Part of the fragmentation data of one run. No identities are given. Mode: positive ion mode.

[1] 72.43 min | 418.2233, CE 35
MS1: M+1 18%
400.1693	1
399.3303	1
387.1327	100
369.1440	5
281.0463	6
267.0937	4
262.9985	1

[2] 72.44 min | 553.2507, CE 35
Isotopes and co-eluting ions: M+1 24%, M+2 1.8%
535.2593	3
534.2615	2
477.3909	8
476.7587	2
423.1612	9
422.3079	2
405.2783	100
404.4113	12
373.3273	3
319.2833	1
311.2090	1
243.2086	1
181.0190	1

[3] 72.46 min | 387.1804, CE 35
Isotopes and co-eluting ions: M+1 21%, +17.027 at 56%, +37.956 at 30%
378.2174	2
369.2336	10
368.3272	5
341.3838	2
327.3339	3
281.0482	100
265.1975	28
263.0608	55
245.1329	10
232.9975	19
223.1535	4
214.8133	3
203.1285	3
185.0033	3
144.9864	11
137.0545	7
126.9803	39
118.9153	28

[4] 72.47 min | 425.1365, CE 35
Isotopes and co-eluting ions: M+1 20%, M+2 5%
407.3628	88
406.4644	27
389.4103	10
388.4152	5
379.3462	100
378.1979	14
371.3818	4
365.1034	4
361.3480	4
292.2917	2
277.2101	10
245.1593	3
227.0605	42
175.0181	5
160.9919	3
156.9756	3
149.0599	21
130.9427	14

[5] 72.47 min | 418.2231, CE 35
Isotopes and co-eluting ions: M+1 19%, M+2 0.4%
400.1433	1
399.3415	2
387.1921	100
369.1844	5
281.1314	7
267.0301	3
263.0522	1

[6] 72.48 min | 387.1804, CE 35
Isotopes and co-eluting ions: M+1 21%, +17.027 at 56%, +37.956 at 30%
369.4474	8
355.1811	55
353.2480	7
322.3355	7
282.1236	89
281.1780	100
266.2233	51
265.1728	31
264.0995	51
263.0157	61
244.9873	13
234.0506	13
233.0904	15
145.0105	14
127.9978	20
126.8931	72
120.0727	18
119.0027	42

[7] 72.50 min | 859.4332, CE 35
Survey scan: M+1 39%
841.5416	1
827.4186	100
809.5349	11
808.5552	2
791.4485	2
765.6057	1
733.5267	2
705.4352	2
687.6102	2
661.3279	2
647.2980	3
629.5826	5
585.4588	1
517.4136	3
503.3757	2
499.3672	1

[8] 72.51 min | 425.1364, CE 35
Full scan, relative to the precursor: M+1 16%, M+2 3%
416.3539	4
415.4085	3
407.3125	100
406.3158	24
389.2483	11
378.8454	67
364.8401	6
362.2272	3
335.1871	3
279.2669	6
277.1256	14
259.0680	3
227.1070	56
225.8898	3
175.1180	7
157.0576	3
148.9953	33
131.0017	14

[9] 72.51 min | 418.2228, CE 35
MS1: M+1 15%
399.3999	1
387.2119	100
369.2608	4
355.2354	1
281.1160	8
267.0261	3
265.1591	1
262.9447	2

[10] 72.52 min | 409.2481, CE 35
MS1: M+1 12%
391.2877	77
381.3647	2
373.2509	100
363.3326	3
355.3880	3
345.3008	4
337.3752	1
327.3102	6
289.1945	2
279.2055	3
261.0940	11
243.2318	1
233.1174	1
229.1367	2
211.0454	1
197.0540	2
195.0687	1
130.9369	1

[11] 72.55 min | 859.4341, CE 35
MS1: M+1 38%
841.4167	1
827.5146	100
826.6729	16
809.5659	11
808.5533	1
791.4768	1
765.5260	2
733.5151	2
705.5468	2
687.3297	1
661.5184	3
647.4756	4
629.5468	6
517.2716	3
503.3857	1
499.2880	2

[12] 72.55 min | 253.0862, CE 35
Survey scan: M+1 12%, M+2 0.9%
239.1487	2
238.1080	15
235.0983	8
234.2388	1
225.1323	9
217.1441	2
207.2448	2
197.1164	5
185.1148	5
179.1496	3
169.0418	4
167.0263	2
165.0188	2
151.9658	3
151.0064	100
147.0652	2
128.9615	10
104.9683	2

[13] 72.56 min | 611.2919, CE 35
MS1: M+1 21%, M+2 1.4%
593.3567	2
535.2037	5
423.1514	4
406.3281	1
405.2100	100
369.0833	1
243.1517	2
189.0340	1
181.0009	2

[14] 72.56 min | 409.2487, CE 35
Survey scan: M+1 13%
399.7719	2
391.1588	97
381.3934	2
377.2078	2
373.3261	100
363.2649	5
355.2164	3
349.3371	5
344.7730	1
327.3188	6
289.2422	2
279.1986	4
261.2638	10
233.1183	2
209.1522	1
197.1615	2
130.9513	2

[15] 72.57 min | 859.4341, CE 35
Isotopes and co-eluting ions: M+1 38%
841.6996	2
828.5193	51
827.4919	100
810.4565	6
809.4936	14
791.5499	2
765.5687	2
764.5393	1
763.4391	1
734.4123	2
733.4518	3
705.5021	3
661.4794	2
647.5540	3
630.5273	2
629.4497	5
518.5389	1
517.5309	4

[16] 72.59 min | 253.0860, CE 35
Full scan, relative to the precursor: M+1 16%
239.1119	2
238.1649	16
235.1358	3
225.1552	13
220.9810	1
210.0537	1
197.1076	6
185.0583	2
182.9283	1
182.0620	3
179.1486	4
169.0654	2
167.0307	3
152.0182	2
151.0141	100
128.9726	14
122.8994	1
102.8610	2

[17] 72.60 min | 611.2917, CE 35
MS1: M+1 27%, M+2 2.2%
593.4076	2
535.2507	3
423.1881	3
405.3049	100
404.4078	8
319.2271	1
275.1888	1
189.1069	1
180.9915	2

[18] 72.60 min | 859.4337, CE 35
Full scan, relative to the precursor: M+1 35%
841.4565	1
827.6063	100
826.6340	16
809.5437	12
791.6315	2
765.4551	2
763.5301	1
733.5328	3
705.2169	3
687.7137	1
661.4251	3
647.3996	3
629.4611	3
611.4073	2
517.5219	4

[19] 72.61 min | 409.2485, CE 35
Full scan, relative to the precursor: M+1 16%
391.3766	79
381.3577	2
380.3788	1
377.2020	1
373.2502	100
365.3062	1
363.4057	3
355.1832	3
349.3328	5
345.3099	3
327.3152	7
289.1461	1
279.3297	2
261.2139	11
229.1176	1
197.1198	2
195.2041	2
131.0364	1

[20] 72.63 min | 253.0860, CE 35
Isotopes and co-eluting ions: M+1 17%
239.1103	3
238.0524	16
235.1123	1
225.1371	11
197.1289	6
185.1364	4
182.0521	1
179.1261	3
169.1618	1
167.0517	5
165.0658	1
151.9893	3
150.9829	100
129.0323	10
102.9615	1

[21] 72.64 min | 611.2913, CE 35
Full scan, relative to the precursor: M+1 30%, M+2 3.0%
535.3422	3
423.1870	2
405.2018	100
319.2322	1
243.1488	1
189.0687	1
181.0000	2

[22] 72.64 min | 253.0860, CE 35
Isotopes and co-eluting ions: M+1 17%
238.1328	18
225.1769	9
197.2053	6
152.0428	6
151.0532	100
129.1104	10

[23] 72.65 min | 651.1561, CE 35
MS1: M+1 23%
633.4719	3
632.5740	6
565.1804	7
521.3759	2
520.1340	1
519.1255	65
503.3066	2
502.3406	2
501.3255	3
475.3480	3
433.1854	4
417.2895	1
399.1064	1
398.1700	1
271.0627	100

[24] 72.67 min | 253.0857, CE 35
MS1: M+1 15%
238.1707	19
225.1661	9
197.1606	5
185.1304	3
152.0316	7
150.9804	100
129.0837	10

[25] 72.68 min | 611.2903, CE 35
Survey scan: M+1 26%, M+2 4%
594.4037	2
536.3127	2
535.3144	2
424.2115	3
423.0709	4
406.2440	58
405.2717	100
319.2487	2
243.1628	1
217.1135	1
189.0250	1
181.0062	1

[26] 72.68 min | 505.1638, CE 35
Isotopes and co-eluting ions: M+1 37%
496.7708	58
487.4712	88
486.8050	100
485.1117	41
473.3780	41
469.4876	28
468.8507	30
467.1593	45
455.2788	39
454.0518	40
430.8907	34
421.5170	25
409.1260	25
383.3423	66
340.8759	49
315.3267	32
301.1811	28
280.8376	37

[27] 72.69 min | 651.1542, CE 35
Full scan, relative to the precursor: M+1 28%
633.4927	3
632.6166	3
593.3394	2
565.0562	4
525.3788	2
524.3723	6
521.2523	3
520.2698	3
519.1103	70
503.2560	3
502.5457	2
501.5897	1
475.2089	3
433.1453	3
403.1917	2
399.3168	2
313.0231	2
271.0988	100

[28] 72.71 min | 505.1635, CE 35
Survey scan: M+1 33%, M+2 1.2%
496.3069	11
495.4914	18
487.2299	100
468.7796	10
459.0909	12
455.3562	15
447.2967	12
442.1054	8
437.4779	12
429.1175	12
363.1470	9
343.1633	11
329.3922	7
314.9606	9
303.2541	12
301.1376	34
297.2130	8
253.0620	11

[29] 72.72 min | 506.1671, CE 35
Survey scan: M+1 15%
497.0420	47
488.2401	78
487.2911	100
478.0784	25
473.3134	40
447.1677	25
445.3374	27
435.2906	25
434.2693	30
415.4144	25
410.0982	25
405.6840	25
404.3147	30
402.3926	83
313.3766	45
300.9251	67
235.1506	28
195.1984	32

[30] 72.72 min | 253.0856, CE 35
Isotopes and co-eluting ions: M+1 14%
240.1537	17
239.0784	23
227.1654	7
225.9845	19
199.0772	3
198.1255	8
186.0897	5
183.1499	2
180.1006	4
170.0841	3
168.0974	4
167.2181	3
152.9812	46
151.9546	100
150.9667	82
130.0243	11
128.9850	7
103.9906	4

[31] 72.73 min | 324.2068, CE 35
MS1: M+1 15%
268.1165	100
222.1282	7
212.0609	3

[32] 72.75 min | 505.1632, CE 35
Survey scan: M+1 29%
487.2585	100
486.1523	19
477.5003	14
473.3024	17
461.3495	10
459.3999	12
458.0821	8
447.4460	14
437.2387	9
432.4407	10
419.2092	10
407.3199	19
384.1069	14
341.3211	15
325.3641	9
313.1230	13
300.8612	28
253.1158	16

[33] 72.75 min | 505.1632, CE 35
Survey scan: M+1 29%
496.7435	100
488.2088	35
487.4239	73
474.8858	25
467.7325	65
464.6831	25
422.2007	25
410.1227	26
359.1837	25
357.1206	69
327.2235	23
313.2874	45
306.9333	23
301.8948	23
301.1851	48
254.2429	23
212.9259	37
194.9907	26

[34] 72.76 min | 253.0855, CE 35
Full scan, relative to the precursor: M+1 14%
240.1220	25
239.0876	17
227.1439	12
226.1172	11
199.1024	3
198.2334	8
197.0401	5
186.1818	3
181.0954	4
169.1546	3
168.0409	3
167.0741	4
152.9469	55
151.9505	100
150.9844	82
129.9480	18
128.9720	9
103.0389	3

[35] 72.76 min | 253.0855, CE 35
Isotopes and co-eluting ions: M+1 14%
239.2407	2
238.0823	16
225.0645	9
197.0085	5
185.1145	4
182.1776	2
179.0031	4
169.1474	2
167.0526	2
165.0236	1
152.1166	2
150.9450	100
128.9884	10
123.0607	1
103.0897	3
94.8756	1

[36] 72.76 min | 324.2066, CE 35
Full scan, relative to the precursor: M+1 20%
268.1169	100
222.1309	4
212.1229	4

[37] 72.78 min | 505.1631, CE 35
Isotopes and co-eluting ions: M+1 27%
496.7234	20
491.1394	22
489.3027	29
488.3433	23
487.4861	100
482.0603	33
480.3256	45
479.0804	21
478.2544	22
474.4337	24
463.0338	36
461.7980	66
441.3752	70
421.1859	37
398.3907	28
291.2218	20
263.1584	19
254.1897	35

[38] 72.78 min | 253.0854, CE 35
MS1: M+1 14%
240.1422	18
239.0472	22
227.1543	11
226.1233	13
212.1358	3
199.2134	3
198.1781	5
186.0957	4
184.9905	3
180.1332	5
168.0821	5
152.9572	54
151.9505	100
150.9518	79
131.0575	4
130.0174	13
128.9809	9
103.9496	3

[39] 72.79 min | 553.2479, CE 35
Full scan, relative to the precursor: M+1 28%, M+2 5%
535.3487	4
534.4927	1
477.3507	8
476.6740	1
423.1956	9
405.2849	100
373.3975	2
319.1210	1
311.1037	2
277.2102	2
181.0233	2

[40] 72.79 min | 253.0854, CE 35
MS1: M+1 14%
239.0552	2
238.1291	18
225.1135	9
197.0859	6
185.1681	1
179.0478	3
169.0365	2
167.0881	3
165.0289	2
151.0047	100
141.0870	1
129.0184	10
103.0151	2

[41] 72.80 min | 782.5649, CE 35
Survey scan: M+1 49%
764.6000	100
763.8176	57
749.9343	14
742.2263	19
725.7530	27
724.5881	17
708.3026	16
706.2946	44
690.3400	21
662.9354	13
655.7719	21
606.7328	16
603.0572	24
584.4533	19
487.0706	18
483.8187	14
400.4473	23
321.1642	16

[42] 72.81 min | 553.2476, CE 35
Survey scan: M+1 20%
535.3668	4
534.4398	1
477.3713	8
423.1954	9
422.4746	3
406.2711	1
405.1913	100
373.3764	2
311.1260	1
277.1595	2
181.0412	1

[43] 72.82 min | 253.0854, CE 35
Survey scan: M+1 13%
239.0847	2
238.1459	18
225.1135	10
197.1382	5
185.0746	2
179.1678	2
167.1065	2
154.0535	1
152.0256	3
150.9305	100
141.0519	2
128.8994	10
122.9772	1
102.9493	2

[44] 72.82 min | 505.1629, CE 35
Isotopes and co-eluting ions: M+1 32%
498.1645	25
489.2809	100
488.2726	33
479.4921	22
469.7563	13
447.2390	37
442.4211	28
431.2831	50
381.0891	12
377.2306	71
368.9827	28
343.3422	12
335.3915	36
319.3094	14
281.2334	24
273.3097	20
253.2909	24
247.1895	16

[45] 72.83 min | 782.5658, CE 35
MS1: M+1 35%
764.3212	100
756.5686	42
750.4831	14
739.5298	28
724.0760	26
691.7747	27
664.5261	13
644.4661	30
602.9213	17
565.4051	13
514.3483	18
505.0867	16
504.4180	13
502.7170	21
487.3252	23
473.4017	18
455.3486	20
443.4883	14

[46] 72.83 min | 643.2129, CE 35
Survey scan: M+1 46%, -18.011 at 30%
634.4827	9
629.1387	4
625.2935	100
622.2518	5
615.3111	6
607.2850	12
583.2971	7
538.2229	4
517.0018	7
505.3790	10
504.7780	28
495.4267	8
487.2034	95
459.6534	4
408.2847	5
367.1464	13
349.2729	5
254.1294	4

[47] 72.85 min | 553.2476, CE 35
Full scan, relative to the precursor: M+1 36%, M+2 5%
535.0959	6
477.3089	10
423.2098	12
422.3449	1
405.2721	100
373.2833	2
311.2130	2
277.0959	2
180.9702	2

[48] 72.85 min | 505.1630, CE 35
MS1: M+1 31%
497.9552	46
490.2014	26
489.2335	100
487.9055	47
479.2502	18
463.4268	19
461.2177	25
447.3922	16
431.2843	21
421.0685	19
397.9962	16
377.0972	44
303.0872	24
302.2386	22
291.2512	16
278.2586	22
255.3102	13
247.1275	67

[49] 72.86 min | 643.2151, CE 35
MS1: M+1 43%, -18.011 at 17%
625.1872	100
607.3632	33
596.6254	3
589.1778	3
516.8755	4
505.0958	41
504.4799	6
495.3953	3
487.2823	94
465.3234	3
463.1562	4
458.9844	4
401.2002	3
367.1306	28
349.1555	8
271.1633	3
241.1912	3
203.1699	4

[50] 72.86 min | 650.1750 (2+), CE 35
604.0444	7
524.1113	100
520.3132	1
519.2228	3
501.4758	3
398.1495	34
397.4583	5
352.1258	4
311.1736	2
308.1037	2

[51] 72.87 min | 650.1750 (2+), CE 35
604.0255	2
524.7643	11
524.1328	100
519.2604	3
398.0493	14
271.0710	5

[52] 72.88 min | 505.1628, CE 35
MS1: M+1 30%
497.7152	16
489.3996	91
488.5179	100
475.2841	24
469.0505	14
447.4742	20
442.9782	16
433.2179	22
431.0958	29
407.2648	14
393.7188	13
377.3521	44
350.7809	14
307.2544	17
260.9146	14
253.8887	72
247.1774	100
228.9113	30

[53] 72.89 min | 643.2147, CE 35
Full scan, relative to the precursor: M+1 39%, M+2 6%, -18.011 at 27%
633.8856	6
625.3310	67
624.2594	7
607.0745	24
579.2719	5
561.1917	4
516.3777	10
505.2226	26
504.5894	8
503.6967	4
487.2319	100
469.3107	4
391.1882	8
367.0468	19
365.3109	4
349.2331	4
338.9779	4
293.1168	4

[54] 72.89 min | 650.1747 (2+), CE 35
631.4178	2
604.0417	5
524.0814	100
519.3786	3
501.3669	1
401.2704	1
398.0875	37
371.2708	1
352.0588	4
315.2110	1
271.0143	1

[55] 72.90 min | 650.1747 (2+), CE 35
604.1582	2
524.1566	100
519.1724	2
398.0829	14
271.1730	4

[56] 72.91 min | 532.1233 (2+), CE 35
406.7748	3
406.0751	100
253.1995	1

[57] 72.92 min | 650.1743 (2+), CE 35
604.0867	4
524.1685	100
519.4297	1
501.3497	2
398.0486	38
371.2647	1
352.0875	3
311.1818	1
308.1023	1

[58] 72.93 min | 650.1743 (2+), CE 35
604.0961	2
524.2410	100
519.2656	2
398.0510	15
352.0847	1
271.1409	3

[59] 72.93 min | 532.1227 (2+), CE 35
406.7526	11
406.0391	100

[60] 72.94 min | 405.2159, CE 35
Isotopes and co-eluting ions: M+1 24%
387.2346	100
377.3297	25
369.2262	27
361.3011	2
359.3551	14
343.2174	7
341.2670	6
280.1819	19
275.2106	23
253.1888	10
235.1158	9
233.0889	3
213.1244	33
209.1153	3
197.0427	3
191.1275	3
167.1404	4
130.9825	3

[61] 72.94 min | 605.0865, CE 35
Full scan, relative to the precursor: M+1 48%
587.4633	2
559.2064	3
369.7675	2
353.0563	100
309.1426	13
307.0877	2

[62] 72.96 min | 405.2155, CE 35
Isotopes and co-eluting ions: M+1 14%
387.2515	100
377.3714	25
369.2296	22
359.2470	17
343.3486	5
341.2356	8
293.1750	3
289.0394	4
280.1627	15
275.1778	24
253.1574	8
235.1463	9
233.1491	3
213.0356	35
209.1188	3
191.1266	3
167.0747	5
131.0240	3

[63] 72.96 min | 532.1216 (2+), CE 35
425.9979	1
406.7493	12
406.0240	100

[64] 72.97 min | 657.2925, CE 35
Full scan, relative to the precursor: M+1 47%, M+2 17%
639.3581	45
621.2864	16
602.3287	19
597.7579	5
571.8278	6
569.5908	22
562.0453	6
535.5150	3
531.2248	27
530.1994	6
521.9286	4
493.5790	6
406.4510	17
405.1340	100
368.1705	5
350.3620	5
347.2798	4
333.2632	7

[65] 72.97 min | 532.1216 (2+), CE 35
407.2022	6
406.2805	100

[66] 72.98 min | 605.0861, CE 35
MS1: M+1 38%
561.2001	2
559.1975	2
478.2927	1
370.7860	2
370.0949	2
353.1198	100
352.3729	8
309.0978	12
307.1534	3

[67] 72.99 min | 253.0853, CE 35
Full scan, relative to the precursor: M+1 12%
251.1480	1
239.1276	3
238.1097	17
225.0320	8
197.0867	9
185.1178	3
182.0001	1
179.1040	2
168.9814	2
167.0784	3
157.0567	1
152.0116	3
150.9404	100
128.9751	9
122.9632	1
102.9152	2

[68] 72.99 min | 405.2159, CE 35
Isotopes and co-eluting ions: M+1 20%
387.2205	100
377.2346	24
369.2679	22
359.2498	15
343.2737	6
341.3228	5
293.2204	3
288.9785	4
280.1610	5
275.1774	24
257.2062	4
253.1900	3
235.1052	11
213.0494	30
212.2458	3
209.0866	3
167.0107	4
130.9475	3

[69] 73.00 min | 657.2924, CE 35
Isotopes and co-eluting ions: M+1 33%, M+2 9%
648.0967	7
639.2836	46
638.5986	8
634.3278	4
633.5556	8
622.6092	7
611.3536	8
607.5844	9
577.1860	25
540.4906	4
531.0380	31
501.3038	5
477.2098	5
453.3389	8
405.0810	100
380.9576	7
339.3166	4
207.2578	4

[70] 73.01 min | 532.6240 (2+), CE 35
407.2358	4
406.2283	100

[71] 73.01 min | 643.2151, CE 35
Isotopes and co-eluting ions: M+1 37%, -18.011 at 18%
634.4305	16
626.2841	63
625.3945	50
607.9700	17
599.3748	7
598.2021	7
585.7632	11
584.7213	7
517.7521	16
513.3254	8
505.9995	27
505.1224	22
495.2955	8
488.1720	100
487.0130	26
393.1693	15
368.2215	14
367.0402	9

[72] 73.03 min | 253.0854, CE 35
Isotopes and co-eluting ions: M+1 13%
253.0885	53
239.1144	1
238.1240	17
226.1224	2
225.1207	8
210.0244	1
197.1218	4
185.0633	2
179.0661	3
169.1001	3
167.0515	3
151.9538	1
150.9316	100
128.9833	10
102.8784	1

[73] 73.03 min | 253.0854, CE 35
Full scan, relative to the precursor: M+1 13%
238.1211	17
225.1384	9
197.1554	6
152.0336	6
150.9710	100
129.0633	11

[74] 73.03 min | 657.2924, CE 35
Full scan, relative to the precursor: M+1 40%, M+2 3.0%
648.7372	7
647.8569	5
639.5049	34
638.7159	30
626.4516	6
625.4849	5
621.3570	9
614.9241	7
598.0588	10
593.4174	5
577.2448	15
530.5211	12
525.8428	9
505.3347	6
495.2822	7
405.2242	100
311.2224	6
252.9996	6

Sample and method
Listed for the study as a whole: Petroselinum crispum, blank sample
MS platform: LTQ-FT (Thermo Fisher Scientific)
Sample: organism: Petroselinum crispum; treatment: cultivation shelf grown, 15N labeled; cultivar: Paramount; tissue: root
Study: LC-MS analysis of parsley
